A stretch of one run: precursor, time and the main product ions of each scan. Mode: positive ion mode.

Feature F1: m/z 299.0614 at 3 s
299.062:907 285.030:999 268.998:198 227.041:156 222.175:264 133.848:149 91.057:339 73.047:261

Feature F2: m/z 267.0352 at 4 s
267.033:188 265.017:101 252.983:184 229.001:319 225.043:202 217.983:251 217.957:406 91.058:889 73.047:999 63.073:101

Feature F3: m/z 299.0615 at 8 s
299.061:999 292.714:156 285.028:959 268.996:242 161.981:165 117.091:172 91.057:263

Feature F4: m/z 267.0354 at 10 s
267.032:162 265.021:187 252.983:259 229.001:271 217.964:564 143.848:110 126.137:92 91.058:734 73.047:999

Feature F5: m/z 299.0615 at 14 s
299.062:999 285.029:836 268.998:396 73.047:319 51.900:147

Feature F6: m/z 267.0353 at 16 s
267.032:247 265.020:201 252.982:208 251.003:126 229.001:312 227.022:132 93.895:106 91.058:990 82.875:116 73.047:999

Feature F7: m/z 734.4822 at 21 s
547.242:39 185.159:470 183.162:535 147.185:135 74.097:999

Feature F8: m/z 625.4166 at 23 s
354.393:66 303.343:159 185.159:295 183.162:229 147.185:88 74.097:999

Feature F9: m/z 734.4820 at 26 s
185.159:549 183.162:556 147.185:151 74.097:999 72.940:40

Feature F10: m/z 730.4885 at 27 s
401.291:23 303.331:44 294.225:21 292.227:40 216.968:113 185.159:170 183.162:856 147.186:148 74.097:999

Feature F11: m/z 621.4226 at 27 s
185.159:107 183.162:529 147.186:91 74.097:999

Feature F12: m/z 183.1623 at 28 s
177.957:145 159.969:98 159.945:43 155.975:305 141.959:52 132.959:86 131.974:152 123.080:26 119.951:26 114.949:64 113.964:315 102.949:104 98.985:67 97.969:28 96.938:43 90.948:55 84.938:33 83.930:26 74.097:999 72.938:131 57.071:89 56.943:41

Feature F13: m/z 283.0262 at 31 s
260.010:138 259.965:60 241.999:22 236.958:32 232.015:166 219.985:158 218.984:999 200.973:80 191.989:33 190.989:127 187.063:52 186.061:42 84.960:31

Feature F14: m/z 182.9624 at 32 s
178.074:22 172.978:105 162.994:999 160.082:45 160.064:23 154.968:21 153.010:322 144.983:136 134.999:537 126.973:39 116.989:197 105.004:22 104.020:20 98.978:87 86.993:26

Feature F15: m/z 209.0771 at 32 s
209.077:24 204.072:230 186.061:999 186.011:36 180.960:21 176.077:305 168.051:66 162.994:297 158.066:496 144.983:23 140.056:63 84.960:31

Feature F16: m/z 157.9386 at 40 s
113.060:36 102.970:23 84.960:183 84.081:22 72.081:32 64.016:999 58.066:42

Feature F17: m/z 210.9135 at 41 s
188.059:91 117.154:41 90.977:64 82.945:999 80.948:78

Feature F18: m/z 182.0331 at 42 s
159.017:120 141.007:51 136.001:999 120.033:29 117.991:863 102.022:55 100.025:24 99.980:231 58.954:113

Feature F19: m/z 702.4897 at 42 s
645.750:44 366.906:37 356.203:43 352.741:93 352.696:42 350.742:74 294.782:154 292.785:138 290.786:60 256.821:61 252.725:41 198.862:54 140.902:43 96.922:106 82.946:255 80.948:999 61.039:37

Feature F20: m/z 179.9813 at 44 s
179.981:325 174.976:49 156.965:29 121.089:97 118.035:480 100.025:999 82.014:357

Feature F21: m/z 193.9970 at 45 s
193.997:20 188.991:91 181.997:46 179.981:416 176.110:86 170.980:53 163.987:42 156.966:20 118.035:471 109.035:35 100.025:999 96.996:172 91.024:73 82.014:349 78.985:37 77.009:27 74.097:132 58.999:21

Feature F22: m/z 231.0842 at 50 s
231.083:999 223.116:58 214.122:79 199.056:47 198.774:20 152.906:21 112.076:26 110.060:35 107.955:26 105.972:20 88.040:44 84.961:24 84.045:43 60.081:76 58.066:41

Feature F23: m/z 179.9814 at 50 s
179.981:323 174.976:49 162.091:28 156.965:34 121.089:35 118.035:460 100.025:999 82.014:352

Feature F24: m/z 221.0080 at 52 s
221.007:28 216.002:22 203.117:73 203.083:33 197.992:999 197.970:38 193.097:23 179.981:560 177.138:21 176.106:25 136.046:45 118.035:206 101.059:20 100.025:456 99.044:21 91.058:112 82.014:191 73.047:87 71.050:47 64.016:37 57.034:42

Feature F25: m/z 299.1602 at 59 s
299.163:999 283.028:56 281.152:71 281.113:111 255.097:67 253.118:66 239.107:43 237.084:71 235.108:56 219.072:86 187.045:77 185.093:45 148.075:42 147.080:39 134.060:56 124.077:52 111.044:53 110.060:43 101.004:40 80.949:51 74.097:87 69.034:40

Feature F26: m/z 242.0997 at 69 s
242.099:999 231.925:35 224.165:87 224.128:69 224.092:50 218.984:77 182.118:91 178.087:48 154.086:38 140.070:37 104.017:39 98.061:35 78.933:38

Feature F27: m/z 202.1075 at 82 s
202.106:529 184.096:244 143.070:190 142.087:636 128.071:246 126.055:275 125.060:243 124.076:351 114.091:110 111.045:292 110.060:314 100.076:155 99.044:142 98.060:287 97.065:129 86.060:166 85.029:228 84.045:898 83.050:313 82.065:114 75.045:999 60.045:205

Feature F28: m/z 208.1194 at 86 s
208.117:999 193.094:39 190.122:20 190.085:46 184.908:20 180.064:17 165.100:25 164.092:31 162.090:46 162.052:14 151.097:43 150.127:13 149.940:12 149.059:21 149.045:12 148.112:14 148.075:23 136.075:13 122.070:16 110.071:35 95.060:12 69.045:18

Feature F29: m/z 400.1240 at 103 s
336.110:90 319.084:96 303.329:64 219.959:201 173.097:64 74.097:999

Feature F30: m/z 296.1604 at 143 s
296.159:999 278.147:26 278.103:22 278.065:14 250.144:13 250.108:16 232.133:8 232.097:13 218.081:8 206.082:8 192.101:10 165.091:16 162.103:326 161.096:14 149.096:12 147.080:10 121.101:8 74.097:154 74.038:10 74.024:8 69.034:15 57.070:13

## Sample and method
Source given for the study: environmental samples
Instrument: Q Exactive
This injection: method: LC-MS/MS positive mode, Q Exactive; setting: CTD cast seawater; material: seawater dissolved organic matter (PPL extract)
Title: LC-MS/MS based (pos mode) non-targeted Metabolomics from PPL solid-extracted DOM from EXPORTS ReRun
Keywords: dom, EXPORTS, Marine Metabolomics
Repository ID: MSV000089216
